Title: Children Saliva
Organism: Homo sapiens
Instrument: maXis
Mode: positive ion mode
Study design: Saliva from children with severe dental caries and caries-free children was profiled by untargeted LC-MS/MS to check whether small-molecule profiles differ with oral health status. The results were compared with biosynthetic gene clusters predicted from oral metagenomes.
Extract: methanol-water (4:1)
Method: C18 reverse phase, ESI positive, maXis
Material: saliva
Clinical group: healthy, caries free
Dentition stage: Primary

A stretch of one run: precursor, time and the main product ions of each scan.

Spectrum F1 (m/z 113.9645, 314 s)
113.9641:100 100.9426:39

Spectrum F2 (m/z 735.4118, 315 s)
705.4257:3 704.3790:17 703.3789:84 696.0063:3 675.3870:3 674.3942:6 673.3742:23 643.1176:2 597.3239:3 490.8559:2 481.2444:3 390.2094:3 389.2079:3 377.2171:10 360.2047:11 359.2032:70 329.1880:14 313.1529:5 301.1561:4 284.1565:19 283.1486:88 283.1066:2 254.1400:9 253.1367:9 209.1049:3 208.1099:3 208.0936:4 207.0968:100 178.0886:11 177.0848:66 148.0650:3

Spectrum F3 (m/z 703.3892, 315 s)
703.3920:34 681.9149:12 674.3676:12 673.4134:8 673.3691:17 644.0175:9 609.9666:5 605.9513:13 597.2806:10 566.9176:12 535.1857:13 489.3222:15 475.1564:8 410.1860:2 390.2192:14 377.2497:26 364.9749:8 361.2114:15 359.2102:99 347.0675:14 329.2032:16 297.0277:5 295.0768:13 284.1590:7 283.1541:100 235.7640:14 208.1012:16 207.0957:60 207.0622:15 177.0881:61 153.0490:13

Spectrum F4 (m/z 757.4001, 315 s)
757.3950:100 755.3185:2 749.0816:3 729.3492:7 728.3649:4 725.3573:5 703.2567:8 695.3542:6 661.3052:6 648.0185:4 645.0282:2 625.8694:5 623.0237:9 614.6990:3 590.2521:1 578.9186:5 548.9779:7 546.2513:4 443.2177:6 413.1950:3 410.8869:2 384.2047:6 381.1823:7 367.1710:6 366.0731:5 364.2478:5 363.1733:4 338.8570:5 294.1190:5 280.8875:5 178.9878:6

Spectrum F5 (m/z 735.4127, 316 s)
710.9343:2 705.3953:9 704.3862:25 703.3869:74 693.0520:2 674.3688:6 673.3751:13 623.1430:2 389.2120:9 378.2160:4 377.2202:9 360.2043:16 359.2035:76 329.1901:11 313.1661:6 301.1662:4 284.1511:19 283.1509:100 253.1401:9 208.0975:4 207.0988:73 177.0878:59

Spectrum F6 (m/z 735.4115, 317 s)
732.0356:9 704.3766:18 703.3893:66 676.1194:10 674.9370:9 673.3525:31 647.0592:12 601.0015:13 599.2517:8 489.0496:11 432.7332:11 412.0038:9 405.1183:11 392.2738:11 389.2444:11 377.2207:18 368.1357:10 365.1402:12 360.1995:40 359.2064:100 344.9759:11 327.0448:10 313.1541:11 301.1625:9 287.1835:10 283.1481:68 259.0598:11 258.8448:10 257.9307:11 235.1305:9 208.1219:15 208.1069:15 207.0960:81 178.0814:10 177.0856:35 111.0838:17

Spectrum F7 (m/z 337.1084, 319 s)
337.1038:100 335.2974:18 335.2047:14 313.1960:13 300.0963:4 294.1721:11 279.2250:12 277.2106:18 277.1074:14 268.1611:14 228.0304:11 209.1156:14 182.1051:9 171.9409:12 170.9631:20

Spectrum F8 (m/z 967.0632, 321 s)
963.2084:5 924.5017:5 923.9951:8 923.0051:19 922.8795:4 922.0097:100 921.9232:5 916.8762:2 789.9839:6 781.3394:5 737.0182:4 736.8578:4 681.2280:5 679.9758:4 677.9788:16 669.8139:5 565.9502:8 559.9171:6 518.8210:5 499.8133:6 496.7047:8 489.0608:6 478.7278:7 453.9734:7 369.2834:6 317.3718:2 277.1948:4 271.0488:4 268.0639:8

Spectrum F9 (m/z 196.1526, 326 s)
196.1503:100 178.0911:12 174.1355:11 173.1328:36 172.9724:18 155.1241:26 154.9661:24 152.0638:5 152.0361:5 139.0720:17 131.0907:16 127.1021:16 126.9640:15 99.1142:11 91.0574:20

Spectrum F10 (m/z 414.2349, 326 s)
414.2335:100 412.2189:7 397.2271:6 396.2366:4 373.1332:6 355.2308:9 354.2371:12 353.1320:10 333.7525:9 332.2172:8 315.8161:2 307.0932:8 295.0740:12 251.1851:8 213.1170:10 209.8742:8 207.1035:6 170.1937:12 156.9664:8 120.0854:6 119.0855:10

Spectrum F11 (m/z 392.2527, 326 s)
392.2549:100 388.1908:11 375.2494:23 374.3114:8 374.2516:34 371.9017:11 359.2570:9 349.1396:16 343.2626:10 333.0177:17 331.2161:13 319.2392:12 308.2009:34 302.1696:15 294.0292:10 283.1548:7 283.1326:17 252.1991:13 250.1340:11 245.0940:10 227.0388:15 226.0969:8 224.1286:17 207.1225:17 207.0970:74 199.8421:14 192.9496:11 170.0651:7

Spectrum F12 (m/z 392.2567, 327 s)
392.2521:100 377.3301:16 377.0696:9 374.2496:17 368.0981:15 359.1996:18 359.0774:10 353.1660:14 352.1960:13 351.2486:10 351.1469:3 339.0899:16 335.1158:16 331.0071:9 326.1738:10 312.1428:11 311.2294:14 310.0760:4 309.1871:13 308.7296:10 308.2000:17 283.1575:11 279.1577:15 224.1328:14 207.0990:64 189.0919:12 180.9334:16 178.8869:3 177.0891:31 124.0427:17

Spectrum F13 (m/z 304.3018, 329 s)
304.3034:100 284.3029:13 281.0891:9 272.1942:10 234.0492:7 212.2351:22 211.9460:12 99.0804:11 97.0297:15 91.0540:12

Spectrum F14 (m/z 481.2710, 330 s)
477.2360:19 459.9887:18 446.2217:20 442.8089:18 439.0096:24 427.1979:18 405.9166:12 393.0954:24 392.1717:25 380.1842:29 371.1718:19 365.1321:21 359.1964:30 357.1775:21 342.2504:28 327.2186:18 302.1595:35 301.1634:13 297.1405:40 284.1523:36 283.1531:100 273.1508:21 271.1452:18 269.1281:27 262.0862:17 254.1380:45 239.1232:48 223.1295:14 207.1002:93 207.0305:18 185.0120:18 181.1184:25 178.0955:31 177.0895:49 165.0826:14 75.0447:20

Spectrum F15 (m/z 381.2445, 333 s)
381.2477:100 379.2271:17 370.7832:6 341.3248:6 321.3717:8 321.2073:19 297.1979:20 293.1660:11 257.1550:28 226.9060:20 175.1279:17 153.0276:27 130.0038:20 95.0796:23

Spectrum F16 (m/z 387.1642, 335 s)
387.1694:14 377.1540:5 366.1923:9 366.1423:9 365.1552:9 365.1327:7 364.1461:56 362.6714:9 361.1318:5 360.1487:11 359.1326:11 353.2742:7 352.3136:8 350.3165:17 349.8817:12 346.1395:14 343.1228:12 342.1255:7 341.1297:100 341.0611:10 339.2896:12 325.1108:13 324.1039:12 323.1114:10 311.2747:9 305.1122:40 272.8474:15 243.1597:22 225.1513:10 198.1550:9 195.9667:14 181.1947:7 176.9743:8 164.9289:5 141.1251:12 136.9219:28

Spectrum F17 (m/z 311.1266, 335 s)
311.1273:100 309.2806:12 293.2433:13 293.2076:9 253.1238:9 249.2173:4 240.0673:14 195.1676:11 177.0901:3

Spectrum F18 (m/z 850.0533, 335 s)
850.0482:53 809.0868:9 809.0109:16 808.0673:14 807.9974:100 807.9344:9 807.6967:8 694.9951:9 693.9727:8 683.1700:4 675.9689:8 564.9653:8 563.9615:10 543.9604:12 471.9525:15 417.1314:13 352.1630:10 320.9522:10 314.2535:7 313.1351:15 311.1266:27 299.2572:15 287.9722:8 259.9725:9 249.9027:13

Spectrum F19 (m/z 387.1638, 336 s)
387.1641:18 369.3079:30 369.2184:24 367.9027:12 365.1413:26 364.3176:9 364.1438:65 363.1480:21 361.1448:15 360.1575:26 359.1321:23 349.8746:43 346.1312:30 343.1281:18 342.9383:8 342.1437:29 341.7475:11 341.1285:100 327.2783:28 324.1171:21 323.1254:64 321.2313:12 306.1128:16 305.1654:30 305.1116:83 295.2261:40 285.0054:25 237.9861:13 223.1304:19 198.8830:25 174.9288:15 172.9443:15 154.9291:22 139.1119:14 136.9239:54 111.0784:25

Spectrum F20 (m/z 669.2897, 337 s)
629.2782:26 588.2806:26 478.0813:18 442.1587:18 421.1593:14 403.1396:100 401.1416:24 398.1299:42 388.7871:26 381.1233:15 380.1172:61 378.1115:25 363.1024:26 362.1158:64 341.2441:19 339.0970:22 323.1117:24 322.0837:17 309.9028:18 306.9089:18 301.1633:20 300.1646:25 265.2468:23 259.1350:54 242.1272:21 241.1259:56 239.1236:20 234.9462:34 229.9392:40 211.9279:86 197.0646:17 193.9201:45 191.9240:31 163.1093:15 131.9786:23 113.9658:57

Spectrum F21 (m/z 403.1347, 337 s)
403.1335:27 398.1245:26 383.0319:33 381.1327:24 380.1209:100 375.1372:48 364.1396:32 363.1403:32 362.1021:66 357.1018:25 332.2649:37 321.0958:24 303.9121:22 302.2664:42 301.1557:25 300.1792:40 298.1638:24 282.1434:42 280.1455:34 277.1419:17 265.8449:23 259.1304:97 257.1179:23 241.1160:28 235.1748:21 229.9421:51 229.1417:32 211.9296:56 208.0837:24 207.0849:33 195.8967:27 193.9124:33 154.9875:28 131.9727:65 129.9669:31 113.9627:41

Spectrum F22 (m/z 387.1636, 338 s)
387.1597:6 385.1484:6 374.9032:11 371.2527:9 366.1609:18 365.1490:9 364.1505:23 360.1611:11 359.1407:39 352.3401:10 346.1302:10 344.9026:8 343.1204:10 342.9221:4 342.1293:28 341.1304:100 331.8699:10 323.1224:15 306.1100:21 305.1137:35 272.8381:8 269.1741:10 235.1382:7 214.8838:12 203.9552:9 190.9533:15 177.9376:11 172.9406:21 150.1392:12 115.0954:14 94.0327:16

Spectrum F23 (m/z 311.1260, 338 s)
311.1255:100 309.2198:4 295.2240:9 277.2071:7 275.2333:14 236.2147:13 212.9759:17 165.1562:19 159.1154:4 140.0682:17

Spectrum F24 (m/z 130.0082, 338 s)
130.0068:100 120.0215:15 102.0127:19 97.0074:23

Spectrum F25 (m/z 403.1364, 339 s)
398.1330:83 380.1154:100 377.0930:19 373.1648:28 363.1113:19 362.2276:18 362.1068:26 357.1049:30 342.3385:16 340.0989:23 339.0891:18 323.1112:19 321.0898:23 300.1888:19 298.1606:22 282.1452:32 277.1488:22 259.1314:54 249.1523:19 241.1228:43 237.1044:40 234.9422:20 230.9452:17 229.9490:18 211.9359:39 209.0988:18 207.0756:19 203.8955:25 195.9235:16 193.9197:50 185.0230:26 161.0926:23 136.9193:16 128.9978:15 113.9827:25 113.9628:60

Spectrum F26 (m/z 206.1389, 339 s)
206.1362:100 188.1329:11 161.0264:11 131.0762:11 115.0782:7 76.0727:10

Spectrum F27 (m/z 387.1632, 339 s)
385.2610:11 364.1464:35 361.1424:5 359.3345:7 359.1420:11 349.8737:5 346.9912:12 343.1316:10 341.1303:100 324.1210:6 323.8151:2 323.1075:24 309.2519:8 306.1218:9 305.1121:16 186.1877:6 172.9419:9 154.9341:10 136.9216:25 133.1048:11

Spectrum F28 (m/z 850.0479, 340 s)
850.0530:27 810.0135:5 809.0022:13 807.9973:100 706.2914:15 675.8781:12 636.9840:9 599.2673:12 585.3624:5 583.3682:8 565.3077:6 451.9551:9 394.8010:6 339.2347:7 337.1870:6 313.1240:12 311.1251:21 297.9222:11 265.0181:8 248.9217:11 247.9435:7 184.0740:8 176.9624:10

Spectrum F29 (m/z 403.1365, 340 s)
401.2666:15 400.1256:8 398.1262:8 397.1504:12 386.0917:8 382.1508:12 382.0847:14 381.0757:15 380.1167:100 377.1172:11 376.1214:20 375.1116:18 364.0929:9 359.1376:10 359.0908:9 357.0963:19 332.2630:32 325.1837:10 323.1709:11 319.0971:12 300.1613:47 259.1295:21 236.9423:10 233.2168:13 230.9379:10 229.9404:22 211.9312:58 209.9397:14 193.9182:10 191.9227:9 183.1749:12 170.0447:7 154.9520:15 124.1240:16 113.9591:9 97.0639:15

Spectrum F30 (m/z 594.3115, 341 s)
577.2772:3 552.2845:3 486.5407:7 464.2739:2 355.2048:4 355.0721:5 352.1525:11 328.0936:6 327.0905:6 325.1355:4 321.2021:5 319.6800:2 318.8389:4 313.1240:7 312.1302:17 311.1257:100 309.1627:2 291.1433:6 279.9271:6 245.0589:6 231.9570:5 118.0904:6 99.1194:6

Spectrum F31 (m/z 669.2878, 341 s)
667.0593:10 643.2874:22 630.2823:14 611.0504:13 589.4268:24 565.3185:17 501.1536:19 450.0782:14 404.1396:42 403.1370:34 401.1449:22 399.1356:18 398.1244:45 384.2604:12 381.2481:23 374.1213:26 363.1041:21 362.1384:22 362.1016:16 357.1078:18 341.2304:21 311.9032:19 308.8958:16 282.1469:18 259.1352:55 251.1935:13 241.1224:16 239.1217:23 234.9523:18 228.1224:23 223.1323:24 211.9337:100 209.9333:13 193.9187:55 118.0584:13 113.9607:23

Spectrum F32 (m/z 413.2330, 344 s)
397.9051:6 389.1499:6 388.8880:15 381.1801:10 374.1611:11 357.1461:9 351.2490:10 348.9998:8 336.2152:8 325.3076:9 313.2023:19 300.1593:10 290.0265:5 277.2108:6 246.8838:9 243.0016:12 239.1611:5 156.9769:12 115.0764:100

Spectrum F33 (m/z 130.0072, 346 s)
130.0097:100 111.0217:13 110.0110:10 102.0120:11 97.0086:15 88.9776:9

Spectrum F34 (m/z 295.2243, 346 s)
293.2047:11 279.2279:36 278.2954:5 278.2119:15 263.1443:19 246.1242:8 238.1964:3 235.1647:100 233.2289:11 231.2344:10 203.1260:12 197.1505:10 179.1051:18 141.1684:11 123.0853:22

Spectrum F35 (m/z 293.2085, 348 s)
293.2042:100 291.2187:7 280.3293:2 276.2335:7 257.2092:12 246.9154:5 235.1689:39 212.8992:6 202.1932:8 183.1732:12 180.1438:4 109.0995:10

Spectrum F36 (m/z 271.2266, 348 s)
271.2232:100 266.9565:16 255.2632:11 254.2179:9 253.2210:24 236.2044:19 236.1703:17 225.2229:22 218.9547:10 217.2036:19 201.1409:15 191.0834:62 190.0778:15 185.1857:4 182.9092:10 165.1626:20 151.1136:11 137.1369:16 123.1145:10 109.1010:8 95.0783:16

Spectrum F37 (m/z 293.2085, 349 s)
279.2261:6 277.9868:12 275.8977:8 275.2319:48 257.2070:77 235.1664:100 234.0359:24 204.1947:34 198.8797:18 183.8725:22 183.1726:27 133.1032:29

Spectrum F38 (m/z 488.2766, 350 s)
470.8142:18 449.2253:17 448.1637:12 430.0793:15 423.7770:11 422.0634:14 415.2250:13 407.0119:17 383.2487:12 371.2313:19 360.2050:21 359.2051:14 359.1487:11 319.2014:15 315.1705:23 285.1701:29 284.1741:22 284.1488:16 283.2161:17 283.1498:68 254.1486:12 253.1744:25 253.1299:13 243.1688:14 241.9489:23 233.0844:23 222.0956:11 208.0997:20 207.0964:100 187.1098:16 179.1025:30 178.0907:20 177.0879:59 174.0521:23 163.0763:21 151.1253:14

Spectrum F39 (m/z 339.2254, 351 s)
337.2811:20 337.2335:69 337.0994:11 321.3242:23 320.9820:19 319.2462:23 301.8675:19 299.1956:14 299.1611:25 280.1982:23 279.1878:100 257.2500:13 255.0797:15 221.1238:22 199.9211:17 190.8853:16 167.1417:25 151.0672:18 139.0345:17 137.1398:4 111.0787:17

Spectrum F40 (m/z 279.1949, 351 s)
241.9703:36 234.2268:44 221.1454:10 195.1783:43 178.9066:45 145.1033:60 137.1348:36 123.1180:100 93.0693:72
